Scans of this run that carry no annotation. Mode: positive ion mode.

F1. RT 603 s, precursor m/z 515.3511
-----
87.0462 = 522
135.0035 = 477
177.1117 = 772
256.2644 = 613
285.2737 = 999
353.2219 = 431
366.3971 = 727
372.0077 = 386
385.2121 = 363
469.3138 = 818
470.3138 = 363
473.2775 = 409
495.2669 = 409
509.1333 = 454
513.3511 = 909
-----

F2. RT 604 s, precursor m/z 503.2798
-----
95.0836 = 49
167.0839 = 30
177.1109 = 27
221.1753 = 33
243.2084 = 43
341.1302 = 34
375.0186 = 30
400.2455 = 40
411.2573 = 31
424.3039 = 45
437.2172 = 34
457.2899 = 40
485.2985 = 39
500.3888 = 45
501.3016 = 54
501.3450 = 229
501.3705 = 193
503.2835 = 999
-----

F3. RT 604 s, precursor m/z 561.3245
-----
124.0416 = 50
124.0830 = 129
168.0770 = 36
242.1126 = 38
250.2527 = 55
281.2995 = 41
288.3508 = 45
412.2916 = 38
457.2837 = 81
458.2724 = 94
513.3790 = 41
515.3160 = 190
516.3046 = 46
558.2369 = 41
558.5613 = 50
559.3829 = 787
559.5180 = 190
561.3256 = 999
-----

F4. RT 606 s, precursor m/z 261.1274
-----
133.0634 = 74
261.1311 = 999
-----

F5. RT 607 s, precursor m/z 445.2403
-----
149.1288 = 40
205.0481 = 26
225.0462 = 44
320.1487 = 36
342.1682 = 60
345.1849 = 32
361.9013 = 62
399.2322 = 81
400.2289 = 45
400.2601 = 32
443.2999 = 249
443.3366 = 151
445.2403 = 999
-----

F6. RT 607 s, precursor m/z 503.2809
-----
85.1019 = 35
118.0932 = 32
168.0754 = 53
268.1157 = 43
295.1895 = 38
311.1842 = 32
357.1913 = 42
457.2802 = 85
458.2815 = 112
459.2754 = 40
495.8018 = 48
500.3282 = 28
500.4664 = 38
501.3073 = 35
501.3816 = 62
503.2828 = 999
-----

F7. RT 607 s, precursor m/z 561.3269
-----
80.9465 = 45
87.0423 = 65
124.0891 = 45
125.0801 = 61
225.2463 = 68
229.1033 = 61
281.2870 = 68
282.2666 = 47
309.3278 = 68
310.3313 = 115
416.2363 = 77
515.3169 = 219
540.9817 = 61
557.4188 = 54
558.3807 = 68
559.3886 = 739
559.5144 = 201
561.3262 = 999
-----

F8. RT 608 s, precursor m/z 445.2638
-----
89.0580 = 162
169.0831 = 176
285.1396 = 204
330.1942 = 169
341.1829 = 267
364.3298 = 162
399.2484 = 429
400.2550 = 169
442.3197 = 127
443.3043 = 999
443.3314 = 753
-----

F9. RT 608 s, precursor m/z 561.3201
-----
89.0608 = 38
124.0824 = 35
184.8926 = 58
185.0935 = 33
241.0940 = 36
282.2762 = 134
291.2542 = 54
310.2694 = 41
310.3142 = 36
438.8905 = 41
457.2639 = 57
469.3136 = 50
516.3203 = 49
544.8227 = 46
558.0582 = 39
559.3807 = 999
559.5143 = 231
561.3240 = 906
-----

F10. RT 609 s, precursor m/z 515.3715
-----
89.0577 = 317
251.1740 = 244
255.2267 = 305
256.2650 = 293
266.2886 = 219
283.2662 = 195
383.2291 = 280
475.9960 = 207
477.3994 = 219
479.3406 = 341
495.3520 = 244
499.3176 = 317
512.4005 = 244
513.3944 = 999
513.4990 = 219
-----

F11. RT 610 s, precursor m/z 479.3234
-----
87.0417 = 70
98.9837 = 241
118.9984 = 67
131.0470 = 118
227.2022 = 98
267.1743 = 95
279.2072 = 62
311.1194 = 101
408.3419 = 90
419.2380 = 62
421.1902 = 76
435.3629 = 62
436.3567 = 81
459.2826 = 65
459.3672 = 56
477.2656 = 76
477.4503 = 48
479.3231 = 999
-----

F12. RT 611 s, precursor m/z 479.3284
-----
87.0441 = 91
98.9835 = 282
124.9384 = 91
235.0729 = 62
311.1400 = 237
312.9789 = 62
359.2114 = 65
400.9768 = 62
436.3639 = 55
476.2791 = 91
477.2711 = 68
479.3239 = 999
-----

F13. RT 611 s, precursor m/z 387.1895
-----
79.0542 = 221
249.1517 = 357
267.0431 = 164
328.2628 = 157
341.1983 = 321
385.2596 = 999
-----

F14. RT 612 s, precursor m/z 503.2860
-----
129.9785 = 62
162.9887 = 54
261.2849 = 56
437.1851 = 58
457.0158 = 32
457.2779 = 82
458.2796 = 65
489.3138 = 32
499.1790 = 30
500.3517 = 129
501.3218 = 92
501.3848 = 168
503.2803 = 999
-----

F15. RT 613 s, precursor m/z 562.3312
-----
183.0681 = 71
256.2689 = 82
282.2749 = 161
309.3241 = 68
310.3166 = 188
311.3013 = 82
344.8556 = 87
416.2286 = 63
469.2952 = 63
515.3149 = 182
516.3273 = 82
556.6035 = 79
557.4248 = 82
559.3815 = 999
559.5051 = 122
559.6721 = 65
560.3803 = 650
562.3238 = 411
-----

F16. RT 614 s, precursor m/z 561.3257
-----
124.0863 = 130
125.0843 = 50
271.1463 = 38
282.2749 = 55
310.3081 = 39
311.1765 = 36
319.3102 = 36
416.2499 = 31
450.3656 = 45
479.2343 = 33
501.3907 = 39
508.1474 = 31
515.3306 = 132
558.3690 = 33
559.3877 = 788
559.5154 = 174
559.5444 = 124
561.3286 = 999
-----

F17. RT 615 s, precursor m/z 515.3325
-----
153.0552 = 568
251.0460 = 293
256.2631 = 982
258.1474 = 637
295.1858 = 362
311.1807 = 517
342.3129 = 276
393.4178 = 310
411.0842 = 414
469.3105 = 414
470.3096 = 620
471.2419 = 362
512.4819 = 879
513.0773 = 620
513.3696 = 999
513.4078 = 758
-----

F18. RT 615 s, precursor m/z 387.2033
-----
126.1023 = 52
243.1124 = 65
323.0327 = 81
341.1942 = 260
369.1796 = 49
371.2256 = 112
385.2543 = 198
385.2963 = 130
387.1978 = 999
-----

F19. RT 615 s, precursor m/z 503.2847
-----
90.9780 = 45
110.0336 = 42
123.0095 = 42
165.0909 = 61
198.0175 = 38
216.1835 = 52
241.1036 = 35
247.2359 = 40
353.2191 = 83
399.2273 = 73
442.3594 = 45
457.2938 = 108
458.2831 = 113
464.0070 = 37
500.3594 = 37
501.3371 = 103
503.2823 = 999
-----

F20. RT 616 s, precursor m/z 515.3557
-----
119.0076 = 34
133.0840 = 52
169.0109 = 39
203.1883 = 57
270.2755 = 46
328.2029 = 34
432.9745 = 41
467.3640 = 34
472.9988 = 53
512.4042 = 52
512.4625 = 34
512.5070 = 108
513.1830 = 44
513.2548 = 37
513.3438 = 50
513.3895 = 68
513.4767 = 52
515.3571 = 999
-----

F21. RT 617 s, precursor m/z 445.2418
-----
223.1471 = 47
249.1917 = 36
273.1594 = 61
298.9785 = 63
347.3137 = 45
369.7497 = 75
399.2508 = 47
402.1854 = 79
442.1729 = 52
442.2881 = 38
442.3612 = 52
442.4160 = 52
443.2934 = 267
443.3368 = 120
443.4517 = 56
445.2424 = 999
-----

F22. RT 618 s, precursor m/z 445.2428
-----
125.0544 = 51
165.0893 = 62
361.0948 = 62
399.2265 = 72
443.1997 = 33
443.2939 = 240
443.3354 = 174
445.2421 = 999
-----

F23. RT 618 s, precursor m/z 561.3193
-----
124.0822 = 62
179.1593 = 51
181.1255 = 60
282.2766 = 97
309.3218 = 56
315.1476 = 62
411.2604 = 60
412.1910 = 43
412.2845 = 45
457.2756 = 70
470.3214 = 68
479.3180 = 72
515.3382 = 43
545.6523 = 51
558.3835 = 45
559.3804 = 999
559.5187 = 282
559.7179 = 56
-----

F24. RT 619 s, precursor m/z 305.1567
-----
179.1959 = 123
247.2503 = 30
303.1037 = 37
303.1433 = 64
303.1709 = 54
303.3060 = 29
305.1564 = 999
-----

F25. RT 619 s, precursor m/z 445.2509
-----
87.0428 = 315
138.0553 = 347
195.1891 = 347
236.9733 = 304
241.1042 = 250
250.1336 = 174
283.1486 = 271
299.2598 = 423
341.1988 = 293
357.1935 = 326
399.2333 = 684
400.1044 = 423
400.2489 = 293
443.2974 = 999
443.3418 = 532
-----

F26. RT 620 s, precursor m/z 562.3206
-----
153.1242 = 43
157.1216 = 41
183.0958 = 43
196.0975 = 43
256.1361 = 68
272.1845 = 58
282.2819 = 115
309.3310 = 43
310.3082 = 68
341.0959 = 41
416.2283 = 74
428.0467 = 47
458.2886 = 102
515.3159 = 118
559.3024 = 52
559.3786 = 999
559.5163 = 113
560.3835 = 342
-----

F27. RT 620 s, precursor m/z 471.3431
-----
111.1177 = 500
122.9409 = 474
283.1747 = 849
336.9852 = 574
358.3510 = 399
398.2876 = 999
423.3284 = 399
436.3853 = 724
443.3276 = 699
468.3843 = 774
468.4739 = 450
-----

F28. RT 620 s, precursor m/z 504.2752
-----
383.2527 = 250
430.3549 = 305
436.9752 = 319
457.1602 = 555
457.2521 = 250
458.2964 = 458
484.9846 = 291
499.2978 = 264
501.3426 = 430
501.3993 = 236
502.3145 = 347
502.3807 = 999
-----

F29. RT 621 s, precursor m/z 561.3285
-----
147.1283 = 25
226.0168 = 38
281.2433 = 35
281.7438 = 32
310.3072 = 60
399.2415 = 36
457.2794 = 70
458.1188 = 37
458.2854 = 43
463.2553 = 26
507.2826 = 26
515.3339 = 55
516.3315 = 29
558.4011 = 26
559.2979 = 89
559.3813 = 819
559.5231 = 155
561.3259 = 999
-----

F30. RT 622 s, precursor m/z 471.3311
-----
193.1643 = 102
267.1373 = 121
269.8667 = 61
283.1022 = 86
379.3144 = 57
409.1720 = 73
423.2862 = 80
468.3755 = 73
468.4692 = 80
471.3326 = 999
-----

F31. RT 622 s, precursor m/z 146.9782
-----
105.9542 = 34
123.9646 = 999
133.9607 = 63
146.9800 = 334
-----

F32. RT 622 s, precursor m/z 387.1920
-----
168.0689 = 176
169.0602 = 168
271.1069 = 264
283.1511 = 599
341.1943 = 999
385.1202 = 320
385.2286 = 344
385.2608 = 839
-----

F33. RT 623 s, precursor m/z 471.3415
-----
85.1050 = 545
149.0635 = 795
170.0209 = 681
231.2511 = 613
431.3013 = 545
458.2126 = 386
468.2214 = 386
468.9173 = 409
469.2981 = 999
-----

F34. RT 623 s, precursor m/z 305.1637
-----
162.9991 = 919
303.3001 = 999
-----

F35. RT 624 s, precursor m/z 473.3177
-----
116.9982 = 51
145.0995 = 51
304.9810 = 51
427.2737 = 51
431.3507 = 69
470.2939 = 66
470.4554 = 54
470.9762 = 44
471.1874 = 39
471.2523 = 59
471.3296 = 999
-----

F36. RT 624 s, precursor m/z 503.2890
-----
230.0554 = 31
338.9687 = 36
390.1862 = 28
399.2140 = 31
411.2682 = 39
414.4094 = 26
457.2761 = 57
458.2677 = 82
459.2886 = 89
486.2352 = 41
492.9479 = 44
496.8808 = 31
501.3324 = 172
501.3854 = 71
503.2844 = 999
-----

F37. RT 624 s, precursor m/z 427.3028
-----
219.9722 = 78
311.2928 = 60
427.3039 = 999
-----

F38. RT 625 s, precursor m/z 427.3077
-----
184.8951 = 52
199.1730 = 80
215.1121 = 82
216.2157 = 49
382.9890 = 49
386.9886 = 54
425.1782 = 45
425.2155 = 61
425.3372 = 47
427.3036 = 999
-----

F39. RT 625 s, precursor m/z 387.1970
-----
121.9638 = 40
253.0804 = 51
283.1414 = 34
305.1211 = 27
341.1984 = 49
342.1923 = 106
385.2556 = 181
387.1980 = 999
-----

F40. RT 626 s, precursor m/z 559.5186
-----
203.1201 = 45
221.1352 = 42
280.2573 = 50
285.0049 = 33
351.0605 = 39
362.9853 = 62
397.0944 = 55
457.2729 = 64
464.0815 = 36
469.2812 = 34
471.3224 = 39
514.3480 = 34
515.3239 = 148
556.3727 = 36
557.3632 = 97
557.4013 = 53
557.4378 = 73
559.5219 = 999
-----

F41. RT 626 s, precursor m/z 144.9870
-----
103.9518 = 31
121.9381 = 42
121.9651 = 999
131.9598 = 127
-----

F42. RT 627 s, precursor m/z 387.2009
-----
98.0579 = 50
133.0820 = 76
168.1113 = 76
216.9738 = 50
317.2043 = 48
329.1577 = 40
341.1907 = 171
342.1761 = 62
385.1439 = 100
385.2594 = 157
385.2820 = 114
387.1966 = 999
-----

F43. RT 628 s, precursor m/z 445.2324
-----
233.2224 = 102
336.9799 = 180
337.9987 = 162
341.1920 = 341
354.2350 = 132
399.2335 = 515
442.3448 = 126
443.3354 = 999
-----

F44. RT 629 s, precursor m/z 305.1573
-----
113.0613 = 66
303.1089 = 58
303.1476 = 56
303.2823 = 78
305.1571 = 999
-----

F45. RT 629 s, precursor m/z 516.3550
-----
82.9425 = 500
120.9395 = 735
165.1164 = 735
239.1364 = 999
259.1140 = 852
414.9719 = 588
436.9732 = 882
458.9773 = 647
475.0531 = 647
479.3185 = 588
485.4318 = 470
500.6761 = 617
506.8352 = 500
514.2582 = 764
514.3448 = 529
-----

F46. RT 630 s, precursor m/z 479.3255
-----
98.9823 = 94
124.9380 = 75
177.1118 = 61
227.1953 = 64
237.0834 = 69
242.9801 = 83
311.1323 = 103
312.1575 = 69
387.7989 = 44
407.8249 = 67
421.1184 = 61
421.2660 = 44
421.3587 = 50
430.2469 = 53
432.1132 = 67
475.3170 = 50
476.2854 = 61
479.3235 = 999
-----

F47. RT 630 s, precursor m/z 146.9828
-----
105.9571 = 81
118.9674 = 54
121.9646 = 134
123.9647 = 999
133.9613 = 137
146.9808 = 274
-----

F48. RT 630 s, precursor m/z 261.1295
-----
124.0867 = 59
162.0610 = 85
179.0744 = 74
189.0970 = 62
261.1304 = 999
-----

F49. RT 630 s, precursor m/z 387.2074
-----
255.2552 = 239
267.0683 = 436
269.2409 = 591
331.1930 = 295
341.1981 = 422
385.2230 = 352
385.2560 = 816
385.2837 = 999
-----

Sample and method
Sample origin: Homo sapiens
Instrument: maXis impact HD
Extract: 90% ethanol-water
Method: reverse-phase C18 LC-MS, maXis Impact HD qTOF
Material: stool (fecal swab)
Data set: American Gut Phase 1 - Metabolomics
